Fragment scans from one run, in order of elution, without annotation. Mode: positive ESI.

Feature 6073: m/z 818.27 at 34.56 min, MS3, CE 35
strong (>30%): 721.364 769.598 804.186
medium (5-30%): 437.249 643.908 707.397 796.156 804.900 809.020
weak (<5%): 323.391 349.384 503.544 624.260 658.005 697.176

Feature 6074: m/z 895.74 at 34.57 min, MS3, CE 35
strong (>30%): 798.048 798.845 846.513 847.180 880.980 881.701 886.646
medium (5-30%): 479.422 640.547 672.461 697.488 701.230 720.104 721.190 776.740 784.083 789.628 795.781 837.763 860.281 874.407 887.316

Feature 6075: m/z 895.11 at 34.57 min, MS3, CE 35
strong (>30%): 624.083 798.419 847.035 886.077
medium (5-30%): 323.196 575.668 637.245 720.986 721.705 734.776 735.556 749.498 833.241 856.407 877.483 881.297 886.741
weak (<5%): 479.453 498.562 672.602 783.978 866.072

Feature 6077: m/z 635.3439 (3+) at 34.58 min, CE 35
strong (>30%): 513.456 545.774 672.831 721.287 769.577 818.144 895.064 895.677 1870.750
medium (5-30%): 464.530 547.638 561.403 578.059 597.111 597.739 669.314 678.980 859.583 860.425 1823.019 1878.201 1897.911

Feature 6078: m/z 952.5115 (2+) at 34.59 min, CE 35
strong (>30%): 550.427 818.308 895.404 1343.734 1354.743 1355.761 1786.539 1897.359
medium (5-30%): 464.455 551.430 561.358 756.169 868.469 869.217 898.507 917.244 1006.568 1344.828 1356.757 1440.697 1441.759 1895.379

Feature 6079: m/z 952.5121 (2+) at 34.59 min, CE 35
strong (>30%): 550.371 818.184 868.741 895.257 1343.756 1354.738 1355.768
medium (5-30%): 464.408 561.442 721.031 756.081 769.621 898.660 909.588 917.403 995.613 1006.558 1344.830 1440.744 1441.952 1873.243 1880.084

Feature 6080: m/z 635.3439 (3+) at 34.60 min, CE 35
strong (>30%): 597.204 672.646 721.180 769.646 818.170 859.755 895.230
medium (5-30%): 464.411 481.103 494.851 513.321 545.723 550.421 561.500 573.561 606.103 668.894 868.558 869.158
weak (<5%): 367.221 546.917 778.984

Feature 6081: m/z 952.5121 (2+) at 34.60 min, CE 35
strong (>30%): 550.364 818.335 868.909 895.441 1343.715 1344.809 1354.702 1355.767
medium (5-30%): 464.320 551.395 561.382 769.796 896.293 898.622 917.372 1006.698 1345.826 1356.756 1440.997 1441.943 1894.668 1902.729

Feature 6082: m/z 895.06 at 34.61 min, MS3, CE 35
strong (>30%): 672.777 721.144 798.009 846.532 881.276
medium (5-30%): 349.174 464.417 476.454 510.624 562.771 624.074 658.556 707.072 734.056 749.732 776.746 784.057 798.689 832.870 847.253 886.129
weak (<5%): 782.804

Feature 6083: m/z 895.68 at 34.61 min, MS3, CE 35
strong (>30%): 721.153 798.283 846.795 881.328
medium (5-30%): 446.302 550.310 610.420 624.265 672.709 734.208 749.805 789.835 799.130 832.592 838.859 847.589 852.384 882.132 886.421
weak (<5%): 707.562 740.729 755.266

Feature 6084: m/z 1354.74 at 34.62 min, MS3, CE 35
strong (>30%): 1006.404 1160.638
medium (5-30%): 450.805 561.421 618.458 697.343 794.487 833.818 891.382 909.551 1027.790 1063.490 1239.864 1257.721 1336.788
weak (<5%): 543.495 582.254 653.466 715.578 754.559 988.758 1221.804

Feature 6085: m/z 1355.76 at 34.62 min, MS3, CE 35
strong (>30%): 1006.483 1007.690 1160.811 1161.671
medium (5-30%): 573.457 697.202 698.816 725.665 794.546 795.553 812.261 863.520 891.602 892.485 909.630 1046.675 1064.710 1222.596 1239.695 1240.696 1257.714 1258.510

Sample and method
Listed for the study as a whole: food metagenome, blank sample
Acquired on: LTQ-FT (Thermo Fisher Scientific)
This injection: organism: food metagenome; food: Pork sausage Vienna
Dataset: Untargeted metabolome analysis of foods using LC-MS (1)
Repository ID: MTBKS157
